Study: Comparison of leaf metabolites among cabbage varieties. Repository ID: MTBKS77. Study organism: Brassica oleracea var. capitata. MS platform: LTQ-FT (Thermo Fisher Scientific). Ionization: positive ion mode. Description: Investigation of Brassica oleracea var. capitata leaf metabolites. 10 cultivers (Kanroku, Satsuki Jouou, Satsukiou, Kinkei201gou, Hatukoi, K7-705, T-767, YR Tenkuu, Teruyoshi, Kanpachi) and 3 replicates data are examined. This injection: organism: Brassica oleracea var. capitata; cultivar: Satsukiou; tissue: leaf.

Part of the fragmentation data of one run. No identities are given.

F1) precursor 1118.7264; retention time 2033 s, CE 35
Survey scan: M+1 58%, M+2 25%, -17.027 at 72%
data = [(357.289,82),(675.458,218),(722.549,311),(794.080,625),(809.307,78),(858.456,139),(902.218,235),(939.183,254),(956.185,999),(987.223,133),(1013.703,139),(1064.651,353),(1099.670,404)]

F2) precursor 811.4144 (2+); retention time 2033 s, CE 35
data = [(666.137,121),(679.837,243),(680.517,289),(722.607,144),(728.119,39),(736.628,999),(737.503,148),(788.123,200),(793.223,65),(793.866,39),(801.698,66),(1065.510,67),(1066.541,41),(1164.591,162),(1165.556,94),(1166.644,38),(1221.593,66),(1222.624,51)]

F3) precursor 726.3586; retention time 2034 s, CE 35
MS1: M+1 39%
data = [(295.190,162),(333.233,175),(415.042,85),(469.139,197),(563.364,223),(564.615,127),(596.416,999),(597.601,85),(608.186,479),(609.267,442),(613.341,844),(614.667,92),(627.399,742),(628.615,262),(694.443,97),(707.525,153),(708.414,440),(709.401,193)]

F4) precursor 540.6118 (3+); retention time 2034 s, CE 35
data = [(233.056,309),(240.178,88),(318.043,360),(329.591,179),(331.808,279),(342.455,210),(366.194,112),(406.226,155),(425.360,194),(457.308,362),(461.403,469),(472.167,145),(484.300,129),(494.401,156),(511.967,104),(523.084,999),(523.772,211),(526.322,99)]

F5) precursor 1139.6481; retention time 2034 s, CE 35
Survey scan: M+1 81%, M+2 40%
data = [(914.538,17),(1010.615,29),(1053.612,26),(1081.586,999),(1111.690,34),(1121.038,19),(1121.724,355)]

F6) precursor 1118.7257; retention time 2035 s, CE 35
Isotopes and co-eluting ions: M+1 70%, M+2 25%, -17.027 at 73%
data = [(617.274,446),(649.586,81),(655.498,165),(794.505,999),(806.500,81),(872.385,631),(956.118,510),(1091.979,269)]

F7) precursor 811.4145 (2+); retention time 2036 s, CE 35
data = [(665.837,61),(666.579,82),(679.848,219),(680.520,328),(722.636,121),(727.951,53),(736.584,999),(737.413,170),(788.095,210),(788.955,54),(793.319,64),(801.776,62),(1065.461,69),(1066.603,44),(1164.578,131),(1165.600,117),(1221.616,70),(1222.686,49)]

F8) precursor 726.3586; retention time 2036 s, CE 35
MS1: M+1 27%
data = [(267.260,130),(333.157,162),(415.244,100),(429.402,112),(470.490,110),(583.104,134),(596.380,999),(597.403,187),(608.412,345),(609.357,252),(610.616,94),(613.380,612),(627.493,595),(628.542,188),(685.650,151),(686.488,143),(702.919,90),(707.699,243)]

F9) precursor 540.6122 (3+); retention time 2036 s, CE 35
data = [(237.135,116),(260.257,166),(306.181,65),(310.200,83),(329.315,77),(404.678,87),(430.361,108),(439.363,233),(449.148,91),(467.458,75),(480.993,178),(491.392,503),(510.496,59),(520.061,176),(522.251,79),(524.383,174),(525.668,255),(736.470,999)]

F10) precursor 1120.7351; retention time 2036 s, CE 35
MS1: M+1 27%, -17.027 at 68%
data = [(787.754,159),(789.083,213),(795.231,113),(877.881,116),(878.645,135),(886.349,124),(890.083,300),(964.859,195),(982.890,159),(994.724,479),(1007.651,459),(1010.463,316),(1024.133,224),(1025.274,122),(1032.411,143),(1062.510,146),(1077.895,167),(1093.713,999)]

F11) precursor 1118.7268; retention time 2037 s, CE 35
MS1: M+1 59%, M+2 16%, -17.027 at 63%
data = [(763.494,64),(776.882,185),(786.406,244),(789.232,389),(794.310,503),(818.559,165),(827.378,94),(833.687,115),(888.552,215),(956.256,999),(1082.459,296)]

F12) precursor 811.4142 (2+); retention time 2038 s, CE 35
data = [(666.091,104),(679.798,243),(680.476,249),(722.720,130),(727.815,37),(736.605,999),(737.443,163),(788.055,186),(793.241,71),(794.153,44),(801.755,56),(994.404,36),(1065.531,63),(1066.534,46),(1164.579,151),(1165.638,79),(1221.552,62),(1222.654,56)]

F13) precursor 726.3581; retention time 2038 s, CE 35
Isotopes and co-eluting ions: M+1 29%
data = [(333.181,84),(371.282,120),(455.892,195),(554.266,79),(560.606,115),(575.136,91),(596.439,754),(608.263,211),(609.358,701),(613.408,999),(625.520,137),(627.314,416),(680.646,152),(685.204,138),(686.087,125),(690.583,130),(707.914,819),(708.526,85)]

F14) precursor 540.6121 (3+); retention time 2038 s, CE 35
data = [(207.283,69),(221.367,72),(238.004,51),(281.217,93),(327.371,232),(365.353,82),(419.379,65),(451.605,69),(467.263,603),(482.420,191),(491.846,332),(493.907,163),(504.317,157),(505.154,159),(506.696,133),(513.321,57),(522.671,999),(525.067,249)]

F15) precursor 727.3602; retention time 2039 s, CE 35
data = [(279.186,120),(319.818,158),(489.419,154),(533.210,154),(597.678,526),(608.592,189),(609.583,239),(610.348,178),(614.266,248),(615.123,121),(624.436,234),(628.326,325),(629.425,137),(686.104,132),(697.806,194),(707.387,226),(708.027,144),(709.135,999)]

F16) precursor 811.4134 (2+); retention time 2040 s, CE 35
data = [(666.072,116),(680.098,476),(680.959,91),(722.717,134),(728.076,54),(736.593,999),(737.542,189),(788.138,200),(793.186,67),(794.049,49),(801.783,53),(994.503,47),(1065.510,72),(1066.611,48),(1164.630,155),(1165.625,103),(1221.529,56),(1222.594,58)]

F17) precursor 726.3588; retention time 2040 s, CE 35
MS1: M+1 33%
data = [(273.161,103),(277.099,153),(334.345,248),(371.198,126),(487.226,108),(595.381,96),(596.448,999),(608.610,364),(609.413,597),(613.634,693),(614.453,150),(627.376,349),(628.638,420),(667.472,145),(689.414,113),(698.926,137),(707.460,699),(708.364,923)]

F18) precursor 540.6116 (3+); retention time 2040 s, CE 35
data = [(159.126,526),(193.242,345),(221.026,226),(327.072,450),(363.455,398),(404.635,800),(424.171,567),(442.103,411),(479.289,564),(484.348,439),(494.342,477),(496.334,695),(496.947,563),(512.404,308),(522.286,999),(523.187,238),(626.468,346),(792.081,301)]

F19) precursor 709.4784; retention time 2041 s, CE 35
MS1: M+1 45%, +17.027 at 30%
data = [(433.398,11),(579.621,12),(597.521,999),(611.455,18),(691.403,31)]

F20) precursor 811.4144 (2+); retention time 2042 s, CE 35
data = [(666.077,107),(680.142,483),(681.098,77),(722.393,69),(723.090,93),(736.614,999),(737.474,197),(787.850,95),(788.592,106),(793.149,73),(794.141,45),(802.139,40),(1065.500,73),(1066.521,39),(1164.562,141),(1165.605,120),(1221.637,61),(1222.574,56)]

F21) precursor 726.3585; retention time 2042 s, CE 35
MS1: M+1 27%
data = [(266.286,107),(317.700,177),(333.220,195),(337.409,116),(444.995,83),(487.449,112),(596.471,999),(608.480,857),(609.383,289),(613.441,625),(614.322,229),(627.368,682),(628.318,175),(659.124,123),(669.945,208),(675.762,85),(694.318,264),(708.218,664)]

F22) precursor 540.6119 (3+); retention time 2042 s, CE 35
data = [(226.317,453),(227.825,218),(262.031,227),(290.285,403),(299.028,413),(364.030,999),(378.078,736),(380.048,753),(404.896,631),(439.450,600),(456.449,173),(466.887,786),(481.079,308),(484.629,468),(497.771,447),(512.476,708),(522.915,519),(525.156,544)]

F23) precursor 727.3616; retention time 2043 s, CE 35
data = [(284.024,175),(420.032,101),(467.479,145),(529.358,116),(550.115,135),(551.630,238),(596.836,262),(597.514,663),(608.844,145),(614.427,332),(628.367,322),(629.521,573),(631.181,103),(686.323,132),(695.267,92),(703.827,284),(708.941,999),(709.666,245)]

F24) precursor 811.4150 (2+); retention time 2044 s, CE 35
data = [(665.951,72),(666.576,64),(680.108,448),(681.057,66),(722.651,127),(727.622,38),(736.596,999),(737.493,190),(788.211,193),(789.017,40),(793.657,72),(802.118,55),(994.486,41),(1065.599,82),(1164.534,130),(1165.615,103),(1221.627,51),(1222.625,40)]

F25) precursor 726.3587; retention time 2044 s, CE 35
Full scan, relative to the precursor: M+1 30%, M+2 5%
data = [(249.290,89),(333.267,250),(371.220,168),(495.430,205),(526.658,130),(540.461,203),(595.634,118),(596.498,542),(600.610,114),(608.427,114),(609.490,306),(613.477,790),(627.527,386),(648.665,84),(652.634,435),(685.395,167),(708.065,999),(708.710,138)]

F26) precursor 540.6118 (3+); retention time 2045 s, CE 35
data = [(178.127,50),(380.959,45),(397.838,101),(399.351,107),(407.190,84),(439.322,77),(443.620,73),(456.264,46),(478.324,49),(491.205,97),(510.378,80),(522.142,227),(680.893,209),(736.637,999),(814.298,155),(888.129,89),(1048.378,151),(1164.331,89)]

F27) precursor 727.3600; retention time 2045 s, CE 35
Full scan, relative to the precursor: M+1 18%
data = [(333.130,74),(355.135,97),(417.656,94),(439.345,71),(546.201,136),(553.796,210),(565.321,153),(595.374,89),(597.486,999),(610.317,91),(614.889,152),(615.751,142),(628.621,259),(629.566,240),(636.896,94),(686.238,113),(708.751,506),(709.413,235)]

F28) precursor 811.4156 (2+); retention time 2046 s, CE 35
data = [(665.834,43),(666.533,93),(679.815,223),(680.497,314),(722.666,122),(723.537,42),(728.212,59),(736.661,999),(737.533,137),(788.158,150),(792.953,43),(793.703,50),(801.807,54),(1065.523,67),(1164.524,117),(1165.601,123),(1166.623,46),(1221.629,53)]

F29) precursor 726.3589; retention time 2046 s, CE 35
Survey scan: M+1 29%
data = [(333.179,95),(465.202,134),(484.073,137),(499.255,143),(500.419,163),(514.068,106),(522.958,93),(564.459,213),(595.259,218),(596.516,664),(608.208,540),(609.357,313),(613.527,999),(614.554,284),(627.485,440),(628.397,320),(707.390,338),(708.361,174)]

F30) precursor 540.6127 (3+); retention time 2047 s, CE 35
data = [(229.413,105),(341.336,58),(378.389,50),(395.405,93),(441.095,78),(472.177,108),(482.607,51),(490.964,84),(497.020,51),(505.003,61),(522.241,201),(523.192,161),(525.246,168),(582.668,97),(699.284,42),(736.864,999),(808.091,55),(872.620,85)]

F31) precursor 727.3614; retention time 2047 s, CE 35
data = [(334.346,170),(387.388,104),(488.260,99),(564.387,179),(589.615,91),(592.376,136),(597.512,999),(610.447,81),(613.306,110),(614.566,165),(628.621,126),(629.471,574),(645.455,110),(667.266,99),(685.264,156),(686.046,123),(708.397,159),(709.333,730)]

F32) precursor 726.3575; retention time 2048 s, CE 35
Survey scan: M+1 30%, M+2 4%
data = [(333.139,68),(369.267,63),(399.275,80),(452.732,60),(468.706,110),(469.896,52),(596.486,999),(599.471,103),(608.776,229),(609.685,71),(613.510,407),(614.466,149),(627.347,360),(628.525,138),(689.509,146),(690.529,53),(707.341,106),(708.300,491)]

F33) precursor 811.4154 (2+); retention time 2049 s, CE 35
data = [(666.081,139),(680.081,479),(680.940,73),(722.399,71),(723.018,65),(736.564,999),(737.403,176),(788.157,195),(792.986,42),(793.678,67),(801.736,49),(994.517,42),(1065.542,71),(1066.520,42),(1164.585,185),(1165.658,117),(1221.579,63),(1222.614,48)]

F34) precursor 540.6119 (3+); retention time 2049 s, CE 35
data = [(273.207,249),(360.911,278),(377.881,287),(393.255,196),(408.364,188),(409.234,252),(427.557,406),(442.719,315),(487.670,204),(490.956,275),(494.967,229),(497.760,483),(513.460,198),(520.023,255),(522.235,276),(523.127,827),(736.575,999),(1049.856,429)]

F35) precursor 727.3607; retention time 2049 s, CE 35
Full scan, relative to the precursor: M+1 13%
data = [(341.224,141),(372.048,81),(463.346,85),(475.536,80),(495.375,183),(564.960,84),(583.321,153),(597.345,508),(609.352,244),(610.399,95),(614.554,425),(628.594,166),(629.743,210),(650.261,108),(667.594,116),(680.167,140),(708.858,999),(709.547,136)]

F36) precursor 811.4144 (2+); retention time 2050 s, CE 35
data = [(665.844,63),(666.619,70),(679.820,276),(680.512,292),(722.677,143),(727.710,48),(736.625,999),(737.444,178),(788.092,178),(788.981,47),(793.437,103),(802.070,51),(994.457,47),(1065.480,66),(1066.565,47),(1164.653,174),(1165.591,119),(1221.638,58)]

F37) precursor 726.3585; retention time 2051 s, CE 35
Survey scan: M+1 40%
data = [(297.325,55),(377.367,53),(449.517,55),(585.446,91),(595.513,203),(596.426,999),(597.845,165),(608.494,321),(613.483,547),(614.424,66),(616.269,70),(627.532,961),(628.648,56),(633.580,65),(652.770,70),(681.714,68),(707.292,173),(708.443,326)]

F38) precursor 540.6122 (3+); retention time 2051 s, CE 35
data = [(217.426,157),(221.344,214),(249.093,188),(282.901,152),(303.287,157),(311.279,496),(355.155,372),(361.389,161),(404.792,310),(480.007,424),(490.694,316),(501.289,314),(511.316,178),(519.068,229),(522.044,280),(523.329,568),(736.100,999),(745.070,277)]

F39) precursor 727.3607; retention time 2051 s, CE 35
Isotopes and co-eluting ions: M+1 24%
data = [(405.420,217),(440.923,399),(444.290,176),(503.471,145),(569.441,155),(597.323,546),(609.214,588),(614.857,213),(625.327,552),(628.372,478),(629.463,606),(663.266,162),(686.421,293),(694.458,193),(695.288,211),(708.475,286),(709.348,999),(718.717,179)]

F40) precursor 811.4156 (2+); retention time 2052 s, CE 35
data = [(666.095,122),(679.821,257),(680.479,298),(722.711,125),(727.781,48),(736.613,999),(737.487,175),(787.904,114),(788.560,104),(793.683,82),(801.844,55),(994.472,39),(1065.493,76),(1066.521,57),(1164.548,132),(1165.634,104),(1221.597,50),(1222.624,39)]

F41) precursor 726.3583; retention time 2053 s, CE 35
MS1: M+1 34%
data = [(315.274,131),(333.189,292),(504.186,177),(536.829,178),(550.155,134),(554.619,140),(595.879,147),(596.495,748),(605.533,122),(609.073,844),(613.378,753),(614.405,245),(627.350,587),(628.374,285),(685.355,132),(689.485,146),(707.566,442),(708.255,999)]

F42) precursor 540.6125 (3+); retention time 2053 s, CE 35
data = [(176.216,245),(198.259,305),(227.514,637),(305.249,530),(314.276,259),(327.061,433),(332.041,217),(360.182,154),(378.264,229),(417.304,406),(426.187,189),(449.193,576),(454.501,140),(485.099,365),(494.416,355),(509.491,999),(513.715,289),(522.412,775)]

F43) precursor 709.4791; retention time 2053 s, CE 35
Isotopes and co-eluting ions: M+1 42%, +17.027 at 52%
data = [(317.396,10),(501.430,13),(523.399,12),(541.248,11),(561.637,21),(579.344,14),(596.240,30),(597.502,999),(611.484,31),(691.336,46)]

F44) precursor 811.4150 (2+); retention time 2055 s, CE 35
data = [(666.597,124),(680.056,663),(680.934,121),(722.648,173),(727.700,76),(736.352,819),(737.023,999),(787.864,160),(788.619,204),(793.323,106),(794.027,82),(801.828,81),(1065.531,95),(1066.598,79),(1164.561,174),(1165.592,146),(1221.582,97),(1222.572,88)]

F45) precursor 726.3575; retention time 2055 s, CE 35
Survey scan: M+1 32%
data = [(317.350,97),(333.127,161),(465.861,105),(532.014,95),(595.092,93),(596.452,999),(608.158,270),(609.107,351),(612.890,278),(613.558,600),(614.344,112),(627.323,679),(628.424,128),(634.459,155),(703.169,236),(707.618,695),(708.396,479),(710.424,185)]

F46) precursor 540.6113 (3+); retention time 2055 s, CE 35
data = [(289.308,124),(314.884,118),(326.064,390),(327.350,244),(331.168,86),(376.161,184),(378.204,271),(397.520,96),(412.714,186),(472.357,95),(476.448,112),(480.111,186),(496.572,91),(497.720,118),(500.889,233),(505.584,166),(523.264,316),(736.319,999)]

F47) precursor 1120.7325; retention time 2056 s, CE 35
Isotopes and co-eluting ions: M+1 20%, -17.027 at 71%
data = [(629.664,170),(729.988,106),(788.581,75),(796.615,176),(811.331,139),(830.664,77),(834.830,81),(836.513,117),(842.466,166),(921.632,79),(922.530,88),(989.855,337),(1007.524,412),(1010.405,334),(1022.223,107),(1062.652,137),(1093.413,999),(1094.026,175)]

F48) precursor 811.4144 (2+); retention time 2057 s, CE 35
data = [(666.171,123),(680.096,463),(680.926,88),(722.757,120),(727.765,32),(736.618,999),(737.539,125),(788.137,190),(788.976,44),(793.606,64),(801.778,55),(994.483,41),(1065.520,66),(1066.570,31),(1164.469,146),(1165.559,100),(1221.554,52),(1222.589,43)]

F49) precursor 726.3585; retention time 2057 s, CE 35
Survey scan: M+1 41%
data = [(333.012,246),(340.380,89),(413.178,90),(497.543,115),(507.369,133),(545.106,150),(596.391,872),(608.082,246),(613.363,999),(614.558,115),(627.381,468),(628.003,182),(628.700,178),(689.475,196),(690.384,89),(706.532,154),(707.437,243),(708.420,807)]

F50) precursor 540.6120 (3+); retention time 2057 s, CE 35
data = [(165.888,617),(204.369,167),(215.236,527),(227.205,349),(232.233,716),(244.448,406),(249.249,139),(309.817,211),(367.163,322),(378.338,782),(396.212,652),(421.371,280),(471.904,153),(485.375,981),(495.327,181),(512.200,879),(518.671,999),(523.117,712)]

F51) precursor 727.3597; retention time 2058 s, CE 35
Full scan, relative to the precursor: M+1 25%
data = [(317.318,121),(333.656,199),(342.991,147),(463.478,161),(465.060,154),(485.583,174),(597.497,999),(601.088,130),(610.411,196),(614.368,331),(615.412,159),(628.370,238),(629.414,500),(640.272,149),(645.203,121),(692.121,185),(708.265,362),(709.429,698)]

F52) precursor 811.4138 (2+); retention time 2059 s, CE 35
data = [(666.099,113),(680.131,535),(681.102,79),(723.027,86),(727.776,42),(736.621,999),(737.466,221),(788.165,183),(789.045,43),(793.037,56),(794.067,48),(801.796,48),(1065.492,54),(1164.554,134),(1165.565,104),(1166.615,43),(1221.569,57),(1222.542,44)]

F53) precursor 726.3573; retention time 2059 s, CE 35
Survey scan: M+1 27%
data = [(262.243,155),(309.213,242),(333.264,325),(581.300,146),(596.494,422),(599.252,153),(607.458,134),(608.445,460),(609.386,163),(610.413,137),(613.416,732),(627.507,521),(628.495,543),(651.930,156),(696.590,162),(707.581,326),(708.497,999),(711.784,148)]

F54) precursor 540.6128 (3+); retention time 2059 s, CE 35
data = [(177.019,162),(227.380,136),(271.292,196),(321.363,545),(353.589,195),(373.454,230),(424.516,342),(448.349,152),(464.548,240),(466.631,411),(482.614,397),(495.472,338),(496.318,239),(505.370,137),(512.687,508),(522.171,999),(523.188,258),(679.958,436)]

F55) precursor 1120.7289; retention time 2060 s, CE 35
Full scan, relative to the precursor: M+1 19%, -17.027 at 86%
data = [(543.012,131),(651.473,125),(707.523,127),(769.658,140),(781.853,274),(796.517,170),(863.510,169),(878.114,458),(890.069,134),(912.332,101),(990.100,167),(991.344,111),(992.469,118),(1007.681,380),(1010.615,372),(1079.059,194),(1093.777,999),(1103.095,118)]

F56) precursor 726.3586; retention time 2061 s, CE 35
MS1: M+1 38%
data = [(331.689,111),(389.438,152),(461.799,119),(482.371,266),(524.927,197),(564.591,130),(596.385,999),(608.562,590),(609.463,379),(613.354,993),(614.407,144),(627.370,664),(628.339,404),(681.006,105),(685.309,110),(691.470,120),(707.633,681),(708.261,444)]

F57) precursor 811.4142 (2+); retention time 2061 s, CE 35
data = [(666.139,114),(680.117,443),(680.937,88),(722.435,63),(723.180,75),(736.640,999),(737.498,143),(788.119,174),(793.228,63),(793.996,42),(801.750,51),(1065.541,51),(1066.506,38),(1164.548,150),(1165.578,118),(1166.535,34),(1221.595,67),(1222.564,38)]

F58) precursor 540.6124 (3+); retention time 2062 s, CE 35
data = [(232.369,377),(333.884,577),(351.211,288),(368.331,319),(378.173,181),(420.022,351),(467.391,257),(471.923,276),(479.630,269),(489.891,564),(494.505,662),(496.901,328),(508.311,725),(511.745,178),(512.508,188),(522.531,999),(523.403,297),(644.695,445)]

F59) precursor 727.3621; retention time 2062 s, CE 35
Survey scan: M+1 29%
data = [(417.212,180),(445.078,253),(451.239,201),(469.146,787),(565.245,239),(597.330,999),(605.249,382),(609.126,520),(610.134,405),(611.498,381),(614.651,552),(615.535,470),(617.317,184),(628.389,475),(629.357,936),(685.446,270),(708.755,882),(709.408,659)]

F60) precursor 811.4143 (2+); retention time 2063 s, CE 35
data = [(666.190,119),(679.894,298),(680.539,293),(722.679,107),(736.604,999),(737.492,216),(788.164,187),(789.048,36),(793.208,70),(793.955,42),(801.774,59),(1065.484,64),(1066.574,49),(1164.575,161),(1165.600,113),(1166.628,40),(1221.593,58),(1222.575,58)]

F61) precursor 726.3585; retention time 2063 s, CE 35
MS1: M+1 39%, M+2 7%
data = [(248.808,111),(315.361,160),(333.233,298),(383.129,106),(437.012,162),(443.216,215),(596.384,896),(608.475,366),(609.383,416),(612.783,496),(613.529,999),(614.450,182),(625.287,260),(627.418,457),(628.408,102),(689.732,239),(707.397,831),(708.278,757)]

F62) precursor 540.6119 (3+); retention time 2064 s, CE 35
data = [(220.968,300),(309.999,436),(323.354,300),(407.409,314),(429.309,325),(435.365,308),(449.346,541),(480.503,449),(487.343,402),(497.046,999),(497.651,300),(502.775,716),(509.571,511),(510.988,727),(513.496,322),(522.410,815),(523.139,812),(572.433,345)]

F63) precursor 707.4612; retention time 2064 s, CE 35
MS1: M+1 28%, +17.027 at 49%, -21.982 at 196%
data = [(397.278,13),(453.125,10),(523.567,11),(541.603,14),(579.490,24),(596.210,36),(597.483,999),(611.573,46),(691.369,31)]

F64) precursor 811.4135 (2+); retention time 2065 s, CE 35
data = [(665.939,132),(666.622,105),(680.075,841),(680.969,145),(722.686,224),(728.076,76),(736.394,999),(737.036,955),(787.830,145),(788.604,178),(793.160,72),(794.085,74),(802.101,84),(1065.511,120),(1164.562,272),(1165.614,188),(1221.617,89),(1222.533,81)]

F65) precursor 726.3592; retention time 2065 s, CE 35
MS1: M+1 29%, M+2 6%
data = [(333.084,139),(354.245,184),(464.429,113),(481.469,112),(485.116,125),(556.244,117),(596.153,582),(596.910,168),(609.226,712),(613.292,999),(614.239,142),(627.478,824),(628.474,97),(669.487,162),(698.493,100),(707.410,248),(708.322,885),(717.813,131)]

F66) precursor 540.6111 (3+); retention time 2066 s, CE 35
data = [(194.648,218),(210.069,76),(309.099,398),(319.046,180),(322.207,153),(378.309,413),(379.232,169),(382.508,375),(443.553,999),(449.222,285),(458.885,174),(494.466,420),(520.479,479),(522.042,516),(522.704,626),(523.412,473),(736.902,659)]

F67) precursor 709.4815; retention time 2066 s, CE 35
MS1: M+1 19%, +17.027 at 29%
data = [(559.324,13),(579.390,11),(597.472,999),(611.413,30),(691.345,29)]

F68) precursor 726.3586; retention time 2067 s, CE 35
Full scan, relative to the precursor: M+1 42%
data = [(333.304,526),(371.867,198),(433.281,126),(436.800,121),(469.032,197),(531.213,159),(596.549,999),(606.260,130),(608.240,270),(609.261,599),(613.355,647),(627.628,224),(628.511,302),(635.823,152),(646.552,157),(707.458,811),(708.460,865),(709.089,214)]

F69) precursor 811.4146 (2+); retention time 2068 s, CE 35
data = [(666.126,124),(680.115,513),(681.079,78),(722.679,97),(727.739,54),(736.622,999),(737.491,213),(788.170,184),(788.980,48),(793.295,68),(801.819,53),(1065.550,60),(1066.581,49),(1164.554,153),(1165.558,122),(1166.568,45),(1221.660,52),(1222.547,43)]

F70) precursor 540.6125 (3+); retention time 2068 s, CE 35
data = [(267.213,302),(309.351,716),(312.121,273),(340.309,551),(397.686,851),(419.555,284),(453.116,255),(462.232,265),(464.567,340),(472.036,226),(487.100,266),(520.016,912),(522.627,340),(524.766,766),(680.012,999),(708.738,972),(736.381,231),(808.650,322)]

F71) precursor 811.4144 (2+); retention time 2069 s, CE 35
data = [(666.053,119),(680.105,480),(680.930,80),(722.375,61),(723.181,83),(727.687,36),(736.653,999),(737.521,136),(788.118,155),(789.064,43),(793.531,63),(802.068,43),(994.390,40),(1065.514,75),(1164.623,159),(1165.623,109),(1221.575,67),(1222.579,40)]

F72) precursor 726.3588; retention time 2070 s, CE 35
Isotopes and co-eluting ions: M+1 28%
data = [(332.158,89),(414.704,87),(453.298,63),(513.902,69),(564.467,85),(588.452,167),(595.509,74),(596.478,462),(608.368,97),(609.517,92),(613.461,999),(627.434,500),(631.869,76),(685.315,90),(692.271,87),(696.886,82),(707.743,241),(708.407,482)]

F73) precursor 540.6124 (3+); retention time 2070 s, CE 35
data = [(285.277,190),(289.361,269),(327.134,369),(341.051,302),(366.976,623),(368.657,363),(408.045,178),(431.029,110),(434.507,999),(442.359,687),(480.577,981),(485.415,158),(509.390,133),(522.214,498),(523.425,689),(524.395,347),(1032.169,510)]

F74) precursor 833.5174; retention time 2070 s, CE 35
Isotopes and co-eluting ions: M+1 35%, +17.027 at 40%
data = [(317.161,213),(573.459,452),(642.906,184),(689.525,240),(696.913,176),(702.401,251),(703.180,206),(758.885,457),(759.923,160),(792.476,160),(801.623,457),(803.321,547),(808.624,225),(809.386,887),(810.191,999),(812.038,185),(814.637,222),(815.689,419)]
